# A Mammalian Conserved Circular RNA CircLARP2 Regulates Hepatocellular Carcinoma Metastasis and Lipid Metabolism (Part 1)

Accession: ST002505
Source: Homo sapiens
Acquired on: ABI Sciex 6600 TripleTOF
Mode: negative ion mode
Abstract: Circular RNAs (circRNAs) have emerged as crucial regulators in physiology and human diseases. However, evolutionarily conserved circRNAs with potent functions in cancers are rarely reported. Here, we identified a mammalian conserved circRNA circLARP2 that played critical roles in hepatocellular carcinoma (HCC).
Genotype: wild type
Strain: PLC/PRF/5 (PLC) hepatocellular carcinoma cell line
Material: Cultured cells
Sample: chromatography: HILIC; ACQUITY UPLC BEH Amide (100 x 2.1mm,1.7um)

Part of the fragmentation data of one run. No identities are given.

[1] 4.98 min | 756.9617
strong (>30%): 212.0311 267.0751 463.0197 407.9783
medium (5-30%): 156.9910 365.0546 310.0084 114.0584
weak (<5%): 254.9625 352.9387 213.0471 266.2468 464.0240 560.9873 561.0206 59.0136 210.0368 253.1059 266.2560 268.0704 269.0951 351.0986

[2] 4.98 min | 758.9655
strong (>30%): 212.0351 267.0706 407.9839
medium (5-30%): 269.0905 156.9910 463.0257 214.0450 409.9845 465.0416 310.0108 114.0569 367.0682 447.9093 502.9646 268.0842 365.0412 367.0467 408.0038 410.0101 116.0736 213.0348 254.9647

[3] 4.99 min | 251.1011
strong (>30%): 114.0569
weak (<5%): 68.0518 113.7030

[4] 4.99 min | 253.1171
strong (>30%): 114.0554 116.0721
weak (<5%): 45.0009

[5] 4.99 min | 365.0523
strong (>30%): 114.0554
weak (<5%): 267.0772 212.0350

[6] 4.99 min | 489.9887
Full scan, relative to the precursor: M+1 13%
strong (>30%): 114.0554 196.0571 141.0194
medium (5-30%): 212.0330 59.0168 116.0660 156.9908 197.0578 180.0671
weak (<5%): 218.0226 267.0658 269.0788

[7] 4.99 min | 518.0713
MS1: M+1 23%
strong (>30%): 114.0539 267.0727
medium (5-30%): 212.0309 196.0590
weak (<5%): 115.0570 141.0194 156.9873

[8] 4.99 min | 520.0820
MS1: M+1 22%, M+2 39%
strong (>30%): 114.0554 116.0705 269.0857 267.0796
medium (5-30%): 115.0570 212.0330 226.0117 128.0324
weak (<5%): 214.0428 59.0136 268.0794 156.9944 170.0163 180.0671 268.0932 270.0985

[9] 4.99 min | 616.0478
strong (>30%): 267.0727 114.0569 212.0289
weak (<5%): 269.0926 116.0721 268.0748 115.0600 116.0827 156.9856 269.0696 365.0570

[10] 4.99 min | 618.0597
strong (>30%): 267.0772 269.0857 114.0539 212.0309
medium (5-30%): 214.0449 116.0721 268.0817
weak (<5%): 226.0096 156.9856 367.0652 115.0585 116.8743 170.0273 213.0244 218.0184 266.2489 270.0985 323.9871 365.0758 367.0491 403.9860 420.0890

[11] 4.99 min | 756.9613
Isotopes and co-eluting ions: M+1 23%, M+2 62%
strong (>30%): 212.0330 267.0750 114.0554 269.0880
medium (5-30%): 463.0224 156.9908 407.9836 365.0544 310.0081 253.1146 116.0736 214.0449
weak (<5%): 213.0388 254.9780 268.0771 352.9306 560.9902 196.0531 214.0223 214.0613 214.9586 226.0033

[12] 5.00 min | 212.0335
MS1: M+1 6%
strong (>30%): 114.0554
weak (<5%): 59.0147 86.0236 68.0530

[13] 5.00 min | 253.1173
strong (>30%): 114.0584
medium (5-30%): 116.0705

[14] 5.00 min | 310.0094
strong (>30%): 114.0569
medium (5-30%): 59.0136

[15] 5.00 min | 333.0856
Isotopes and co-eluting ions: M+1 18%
strong (>30%): 180.0652 114.0584 218.0226 163.0375
medium (5-30%): 93.0369 119.0490
weak (<5%): 72.0118 106.0438 107.0474 78.9850 74.0253 136.0793

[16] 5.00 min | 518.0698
strong (>30%): 114.0554 267.0750
medium (5-30%): 212.0309
weak (<5%): 156.9891 268.0748

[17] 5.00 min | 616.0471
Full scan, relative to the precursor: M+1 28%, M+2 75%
strong (>30%): 267.0750 212.0330 114.0569
weak (<5%): 59.0136 156.9873 268.0817 196.0590 268.0610 269.0811 310.0032 365.0436

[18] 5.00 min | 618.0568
strong (>30%): 267.0750 269.0880 114.0539 212.0309
medium (5-30%): 214.0490 116.0705 268.0748
weak (<5%): 268.2543 156.9891 213.0306 214.0243 367.0733 115.0585 128.0356 218.0101 226.0075 266.2168 266.2328 270.0732 271.3401 310.0032 323.9821

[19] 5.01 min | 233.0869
strong (>30%): 114.0555 147.0717 147.0598
medium (5-30%): 59.0104

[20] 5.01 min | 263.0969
strong (>30%): 147.0666

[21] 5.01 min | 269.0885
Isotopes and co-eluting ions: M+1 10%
strong (>30%): 114.0569 116.0737
medium (5-30%): 147.0734
weak (<5%): 68.0484

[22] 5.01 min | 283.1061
strong (>30%): 114.0539 116.0721 128.0341 130.0869
weak (<5%): 74.0242 110.9880 86.0275 115.0586 130.0421 146.0833 116.0404 59.0179 68.0507 78.9551 84.0464 128.0723 129.0330

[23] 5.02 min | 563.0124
strong (>30%): 114.0555 212.0311 267.0751
medium (5-30%): 269.0928 116.0676 156.9962 214.0265 214.0450 170.0219
weak (<5%): 115.0586 213.0369 130.0869 158.9849 253.1170 255.1106 267.9922 268.0704 268.0865 269.0605 270.0849 400.9897

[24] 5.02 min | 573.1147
strong (>30%): 114.0555 267.0774
medium (5-30%): 212.0270 269.0675 269.0882 116.0691
weak (<5%): 214.0368 218.0206 315.9919 115.0540 116.0752 141.0128 170.0219 196.0533 214.0533 219.0260 265.0765 266.2537 268.0681 268.0796 278.0519 316.9993

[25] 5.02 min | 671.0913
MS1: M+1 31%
strong (>30%): 267.0728
medium (5-30%): 114.0555 212.0311
weak (<5%): 420.0950 265.0833 365.0573 266.2376 268.0681 316.0044

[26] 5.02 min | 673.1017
strong (>30%): 267.0774 269.0882 114.0555
medium (5-30%): 212.0351
weak (<5%): 116.0721 214.0450 226.0056 268.0750 270.0964 281.0520 365.0492 420.0893 115.0586 128.0373 170.0146 213.0328 214.0183 214.0265 214.0594 253.1237 265.0719 281.0355

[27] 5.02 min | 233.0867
strong (>30%): 147.0700 59.0136
medium (5-30%): 118.0424

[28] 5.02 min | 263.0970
strong (>30%): 147.0700

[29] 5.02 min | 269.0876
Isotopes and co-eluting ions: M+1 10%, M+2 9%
strong (>30%): 114.0569 116.0721
weak (<5%): 115.0631

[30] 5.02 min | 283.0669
strong (>30%): 128.0389 114.0555 116.0721
medium (5-30%): 130.0869 129.0393
weak (<5%): 74.0266 78.9614 130.0373 130.0469 116.0404 59.0147 110.9851 115.0646 146.0426

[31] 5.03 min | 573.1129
strong (>30%): 267.0751 114.0584
weak (<5%): 428.2878 115.0631 115.0902 88.0423 128.0357 223.1502 265.0788 268.0819 130.0853 265.0856 269.8771 285.2275 315.9844 317.0043 317.9908 339.2289 377.9839

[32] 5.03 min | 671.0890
strong (>30%): 267.0751
medium (5-30%): 114.0584 269.0905 212.0331
weak (<5%): 116.0706 268.0773 281.0497 128.0294 265.0856 420.0864

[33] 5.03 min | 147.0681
strong (>30%): 147.0631

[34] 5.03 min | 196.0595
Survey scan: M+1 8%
strong (>30%): 114.0554
weak (<5%): 59.0168 108.0281 134.0641 59.0082 68.0507

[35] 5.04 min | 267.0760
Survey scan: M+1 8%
strong (>30%): 114.0554

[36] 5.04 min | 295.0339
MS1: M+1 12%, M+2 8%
strong (>30%): 128.0356
weak (<5%): 114.0569 59.0157

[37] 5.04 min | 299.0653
strong (>30%): 128.0388 116.0357 146.0442 74.0265
medium (5-30%): 84.0463 98.0273 104.0334 72.0428 116.0766 181.0697
weak (<5%): 59.0136 114.0554 115.0570 146.0815 41.0003 57.0378 89.0206 116.0660 117.0627 117.0673 128.0674 150.0551

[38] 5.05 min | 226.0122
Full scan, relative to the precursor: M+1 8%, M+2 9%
strong (>30%): 128.0340
weak (<5%): 59.0157 82.0348 110.0706

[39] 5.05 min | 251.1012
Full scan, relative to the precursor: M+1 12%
strong (>30%): 114.0554
weak (<5%): 68.0553 107.0155

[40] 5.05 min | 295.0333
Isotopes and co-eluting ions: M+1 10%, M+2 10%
strong (>30%): 128.0340
weak (<5%): 114.0584

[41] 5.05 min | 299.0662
strong (>30%): 128.0372
medium (5-30%): 146.0459 74.0265 116.0357 98.0232
weak (<5%): 84.0450 72.0476 104.0334 59.0147 114.0584 41.0012 116.0766 117.0794 119.0352 130.0404 146.0815

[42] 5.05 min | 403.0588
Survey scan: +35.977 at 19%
strong (>30%): 107.0155 128.0309
medium (5-30%): 236.0600 146.0476 89.0074 116.0372
weak (<5%): 114.0554 41.0003 74.0205 104.0334 108.0179 129.0392 150.0138 185.0181

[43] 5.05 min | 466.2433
strong (>30%): 107.0169 128.0388 114.0539 313.1208 115.0570 146.0425 226.1554 236.0665 281.1461
medium (5-30%): 115.0886 160.0656 170.0218 202.0518 226.0836 267.0612 267.0772 269.0811 349.2105 367.1649 422.2373 422.2604

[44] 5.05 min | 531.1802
strong (>30%): 263.0988 128.0324 233.0923 114.0539
medium (5-30%): 220.0251 147.0699 281.0518 378.1612 466.2420 180.0690 211.0030 267.0796 146.0425 201.1122 226.1617 234.0823 245.0758 251.1067 264.0958 279.0531 304.1553 316.1616

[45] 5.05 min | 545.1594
strong (>30%): 263.0988 233.0859 128.0340
medium (5-30%): 114.0554 147.0682 295.0302 281.0589 378.1612 264.1003 485.2800 196.0630 234.0931 245.0846 251.0955 360.1419 378.1421 515.2847
weak (<5%): 131.0390 147.0563 148.0702 181.0848 210.9928

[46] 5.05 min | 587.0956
strong (>30%): 128.0340 281.0542
medium (5-30%): 263.0897 267.0727 114.0524 233.0751 233.0880 295.0327 485.2769 147.0750 181.0659 245.0912 265.0786 267.0841 279.0437 378.1476 386.0993 495.2608 497.2767

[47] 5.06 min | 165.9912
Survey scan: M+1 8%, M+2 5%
strong (>30%): 45.9932 74.0217 92.0286 98.0218

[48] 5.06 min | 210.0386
strong (>30%): 128.0325 114.0569
medium (5-30%): 59.0125 127.6385

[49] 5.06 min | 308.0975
strong (>30%): 128.0340

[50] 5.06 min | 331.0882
strong (>30%): 128.0340
medium (5-30%): 180.0671 74.0253
weak (<5%): 78.9838 116.0357 146.0442 180.0294 59.0136 74.0326 93.0315 104.0363 120.0430 147.0461 180.0501

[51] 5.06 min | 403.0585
strong (>30%): 107.0169 128.0340
medium (5-30%): 236.0557 89.0074
weak (<5%): 180.0596 84.0463 108.0179

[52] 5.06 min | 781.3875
strong (>30%): 751.3830
medium (5-30%): 107.0169 236.0557 128.0388 737.3749 763.3629 752.3732 295.0399 583.2759 763.3512
weak (<5%): 89.0034 298.1689 538.2484 583.3030 615.0433 737.3482 749.3507 279.0578 327.1640 432.9471 446.0494 469.2293

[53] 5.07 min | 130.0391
strong (>30%): 128.0356

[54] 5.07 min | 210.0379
strong (>30%): 128.0340
medium (5-30%): 114.0509 74.0241 114.0599
weak (<5%): 82.0271 98.0260

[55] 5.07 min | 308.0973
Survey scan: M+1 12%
strong (>30%): 128.0340
weak (<5%): 130.0404

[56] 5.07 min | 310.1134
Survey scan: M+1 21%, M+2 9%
strong (>30%): 128.0340
medium (5-30%): 114.0584
weak (<5%): 59.0147 211.0010 129.0457

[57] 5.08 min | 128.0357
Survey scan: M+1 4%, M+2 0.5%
strong (>30%): 82.0310 41.9996 52.0192 54.0380
medium (5-30%): 41.0012 72.0070

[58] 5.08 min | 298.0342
strong (>30%): 128.0341 129.0377
medium (5-30%): 146.0476 74.0229 116.0373 130.0356 147.0495 72.0476 75.0224 84.0425 104.0349 117.0369 146.0595
weak (<5%): 73.0457 98.0176 105.0420 114.0479 116.0675 131.0390

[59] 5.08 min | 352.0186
strong (>30%): 128.0341 185.0220 110.9850
medium (5-30%): 129.0393 59.0093 78.9576 153.0024 59.0136 82.0284 146.0476 147.0512 156.9891

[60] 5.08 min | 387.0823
strong (>30%): 107.0169 128.0357
medium (5-30%): 236.0579 89.0021 89.0087 185.0163
weak (<5%): 59.0136 150.0172 59.0212 84.0386 110.9791

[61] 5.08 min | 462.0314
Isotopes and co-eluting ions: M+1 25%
strong (>30%): 128.0341
medium (5-30%): 295.0303 279.0602
weak (<5%): 129.0489

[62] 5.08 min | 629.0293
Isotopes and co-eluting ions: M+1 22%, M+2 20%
strong (>30%): 128.0372 295.0352
weak (<5%): 129.0345 279.0485 279.0696

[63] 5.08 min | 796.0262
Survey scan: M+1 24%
strong (>30%): 295.0231 128.0325 462.0343 629.0261
medium (5-30%): 279.0555 294.0994 294.1163 296.0376
